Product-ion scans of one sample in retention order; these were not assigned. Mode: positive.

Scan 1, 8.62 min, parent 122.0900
79.0425:6 103.0497:6 105.0627:100 105.1410:6 106.0105:5 106.0631:8 107.0754:5 122.0923:21

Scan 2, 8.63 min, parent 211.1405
86.0885:19 98.0545:3 114.0845:5 123.1061:6 140.0660:7 154.0698:4 170.1827:7 183.0316:8 183.1546:5 211.1409:100

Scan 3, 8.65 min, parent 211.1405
76.0321:19 98.0530:10 109.0563:7 114.0861:11 126.0103:6 127.0835:19 138.1198:5 153.1576:7 154.0596:6 167.1498:8 183.1428:7 194.1189:6 211.1399:100

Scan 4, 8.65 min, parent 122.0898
79.0432:4 105.0627:100 106.0658:21 122.0888:22

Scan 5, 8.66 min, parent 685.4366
81.0604:2 163.1073:2 190.8995:2 193.1925:1 209.9182:2 225.0327:1 279.1881:2 281.0491:1 284.8139:1 286.8139:1 294.2742:1 299.0583:2 300.9474:1 306.7677:1 306.8262:1 318.7966:1 320.1862:1 323.9340:1 352.7971:1 356.8280:2 379.2394:1 382.7422:1 385.1464:1 385.7234:1 439.1747:1 500.9596:2 514.8987:1 528.7966:2 546.6802:2 549.5201:1 565.5197:1 641.3199:1 677.6046:1 682.5880:2 683.4658:2 685.4355:100

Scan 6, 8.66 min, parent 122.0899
79.0438:8 105.0631:100 106.0663:8 122.0891:27

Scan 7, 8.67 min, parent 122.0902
105.0627:100 122.0890:17

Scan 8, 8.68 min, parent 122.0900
94.0590:6 103.0451:4 105.0625:100 106.0618:3 107.0527:5 122.0872:56

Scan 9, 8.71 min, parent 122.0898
79.0451:7 105.0628:100 106.0688:6 122.0890:28

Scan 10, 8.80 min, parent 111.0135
78.9901:5 83.9868:7 84.9869:5 87.9970:16 92.9899:3 97.0009:100 97.9977:6 105.8771:4 105.9605:4 106.0056:11 109.0134:14

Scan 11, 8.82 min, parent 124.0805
82.0195:6 83.0569:6 106.0660:12 124.0805:100

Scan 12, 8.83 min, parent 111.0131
87.9965:98 89.0539:15 97.0014:100 97.9993:44 100.0063:17 106.0055:88 107.0071:13 109.0102:20 111.0107:12

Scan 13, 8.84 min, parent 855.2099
149.0383:4 167.0487:5 209.0072:3 223.0619:7 224.0591:7 225.0409:9 226.0409:7 227.0418:4 266.9980:8 281.0515:5 283.0271:3 285.0069:7 297.0787:4 299.0602:20 300.0583:9 301.0605:5 317.0724:3 355.0673:20 356.0727:8 357.0669:5 358.0713:3 359.0302:6 360.0315:4 371.0982:20 372.1009:18 373.0923:10 374.0847:4 375.1159:4 430.0923:6 431.0854:6 433.0862:3 445.1161:4 446.1234:7 447.1172:9 448.1091:4 855.2108:100

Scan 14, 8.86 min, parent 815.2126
149.0382:30 167.0509:20 168.0530:10 188.0786:5 209.0085:5 221.0799:9 225.0395:22 239.0925:60 240.0958:9 241.0907:6 266.9959:18 281.0530:27 282.0488:5 283.0292:16 283.0563:7 284.0384:6 285.0108:23 286.0138:5 295.0956:10 299.0606:80 300.0625:20 344.9755:21 355.0702:100 356.0664:38 357.0683:13 359.0340:9 360.0243:7 373.0786:10 415.0405:9 419.0024:7 420.9912:9 429.0917:20 430.1138:5 431.0660:5 489.0500:6 504.1142:8

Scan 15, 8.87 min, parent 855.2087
91.0498:3 149.0403:3 167.0527:4 223.0605:5 225.0397:9 225.0628:3 266.9978:3 282.0506:4 285.0095:6 286.0074:8 287.0119:3 297.0833:6 298.0834:6 299.0595:14 299.0922:3 300.0535:7 301.0558:4 355.0721:18 356.0671:10 357.0699:9 358.0701:4 359.0262:7 360.0280:6 361.0273:4 371.0998:21 372.1016:20 373.0945:14 374.1024:3 375.0945:3 429.0897:3 430.1033:4 431.0813:5 445.1160:8 446.1169:9 447.1143:7 855.2057:100

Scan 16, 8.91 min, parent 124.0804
106.0650:16 107.0544:7 124.0805:100

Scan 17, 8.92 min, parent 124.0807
83.0514:14 106.0670:16 124.0814:100

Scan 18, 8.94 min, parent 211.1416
81.0603:12 83.0121:7 86.0837:5 107.0817:10 123.0652:8 136.1222:9 137.0880:14 138.1262:14 169.1006:9 183.1455:8 192.0918:5 211.1431:100

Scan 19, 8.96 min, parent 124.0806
80.0540:5 106.0642:13 124.0808:100

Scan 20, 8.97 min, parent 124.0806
105.0758:4 106.0696:12 124.0806:100

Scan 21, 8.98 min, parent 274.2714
106.0792:26 107.9591:28 157.0512:10 226.0660:12 257.2678:8 274.2719:100

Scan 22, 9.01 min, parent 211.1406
86.0868:15 114.0975:8 151.0926:10 154.0602:11 155.0685:6 166.1137:7 211.1408:100

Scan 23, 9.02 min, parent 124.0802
83.0437:4 84.0374:4 106.0428:5 106.0661:21 124.0791:100

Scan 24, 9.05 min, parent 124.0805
80.0370:4 106.0667:7 107.0614:5 124.0807:100

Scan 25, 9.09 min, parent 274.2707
106.0737:11 178.8939:5 230.2478:8 274.2716:100

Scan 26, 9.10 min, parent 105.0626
79.0463:24 103.0349:9 105.0636:100

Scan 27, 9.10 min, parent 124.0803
83.0518:11 106.0661:11 109.0634:3 124.0802:100

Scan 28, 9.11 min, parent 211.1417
86.0874:14 89.0484:9 93.0642:5 98.0507:22 138.1202:7 149.0615:5 153.1588:5 154.0696:6 155.0782:6 168.0713:6 168.1335:6 211.1421:100

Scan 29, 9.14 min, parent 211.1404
86.0886:16 98.0564:6 109.1056:6 136.1182:6 150.1233:6 160.1072:6 169.0728:8 211.1411:100

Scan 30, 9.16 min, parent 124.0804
83.0492:6 106.0642:6 106.0762:5 107.0735:3 124.0809:100

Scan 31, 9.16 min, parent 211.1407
81.0269:5 86.0755:5 86.0884:20 90.9676:6 98.0536:4 121.0976:5 123.1027:5 127.0757:3 135.1108:12 140.1465:6 166.1218:5 167.1726:4 183.1482:4 195.0898:5 211.1397:100

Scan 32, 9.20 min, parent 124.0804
83.0497:4 106.0645:18 107.0693:3 124.0804:100

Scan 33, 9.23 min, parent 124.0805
83.0533:4 84.0382:7 106.0662:11 108.0351:4 124.0810:100

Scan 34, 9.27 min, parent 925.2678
149.0396:14 167.0497:11 223.0592:26 224.0620:10 225.0409:44 226.0391:16 227.0415:9 239.0915:12 266.9941:25 267.9949:9 281.0492:21 285.0074:42 286.0078:11 297.0824:15 299.0607:69 300.0619:14 301.0579:10 355.0686:69 356.0696:34 357.0648:12 359.0247:34 360.0348:9 371.1004:100 372.1018:48 373.0963:29 374.0929:11 429.0878:38 430.0877:11 431.0860:10 445.1195:45 446.1216:31 447.1018:11 503.1061:9 504.1153:15 519.1390:10 922.0099:26

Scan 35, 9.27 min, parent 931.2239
75.0332:5 149.0385:6 151.0367:7 184.0911:4 223.0656:6 225.0416:11 226.0413:9 227.0408:5 265.0208:8 281.0469:5 284.0374:4 285.0065:11 286.0066:8 287.0016:10 288.0030:4 299.0595:17 300.0605:7 301.0502:7 355.0675:10 356.0681:7 357.0652:11 358.0814:5 360.0369:6 361.0264:8 362.0506:6 371.0997:15 372.1075:10 373.1070:16 374.1008:8 430.0983:4 431.0958:4 447.1169:14 448.1181:8 505.0983:5 929.2275:100 931.2270:49

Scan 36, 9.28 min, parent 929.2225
91.0519:17 133.0031:8 167.0459:14 223.0561:12 225.0385:24 225.0585:19 226.0527:9 227.0566:14 239.0894:9 265.0157:18 267.9862:8 281.0543:11 283.0254:8 285.0060:19 286.0143:11 299.0575:44 300.0654:41 303.0162:9 355.0746:50 355.2517:9 356.0720:22 357.0652:27 359.0265:36 361.0169:10 371.1015:69 372.1026:46 373.0977:29 374.0988:18 429.0889:30 430.0916:18 431.0878:18 445.0869:9 445.1293:29 446.1218:15 447.1003:10 929.2294:100

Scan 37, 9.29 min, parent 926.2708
149.0443:12 167.0569:8 223.0562:25 225.0430:24 226.0453:11 265.0203:12 266.9933:34 281.0501:21 283.0374:17 285.0096:55 287.0102:22 297.0784:15 299.0617:51 300.0591:41 303.0140:12 341.0227:10 355.0694:84 356.0621:9 359.0276:18 360.0280:18 361.0238:14 371.1039:100 372.1013:56 373.0446:10 373.0886:8 429.0919:32 430.0855:12 431.0907:9 445.1198:38 446.1142:10 447.1181:27 519.1318:12 740.8796:10 789.9845:10 921.9982:19 923.0030:16

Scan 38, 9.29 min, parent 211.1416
83.0735:6 86.0872:11 87.0896:14 98.0498:16 124.0795:10 137.0923:9 153.1218:9 154.0672:9 182.9947:5 183.1389:13 183.1922:6 211.1434:100

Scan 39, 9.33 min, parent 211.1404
86.0911:18 97.0931:6 98.0510:9 111.1097:6 125.0539:4 127.0432:7 136.1049:12 137.1011:5 150.0599:6 183.1422:8 184.1494:7 194.0492:7 211.1419:100

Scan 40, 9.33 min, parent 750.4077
147.1133:5 191.1431:4 219.0911:17 245.0573:4 271.0978:3 315.0539:3 317.0493:5 331.1440:16 333.0661:3 334.0727:3 431.1241:3 441.2193:3 473.1498:6 489.1681:5 491.1405:4 639.2736:3 693.3489:16 694.3570:7 695.3074:4 695.3575:6 709.3805:100 710.3873:36 711.3792:40 712.3840:17 750.4097:6

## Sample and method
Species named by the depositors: Homo sapiens
Instrument: maXis
Sample: setting: aerobic; material: culture supernatant; method: C18 reverse phase, positive ESI, maXis Impact HD; extract: SPE, 100% methanol elution; medium: tryptic soy broth; strain: Escherichia coli MS 124-1
Project: HMP cultures full set
Repository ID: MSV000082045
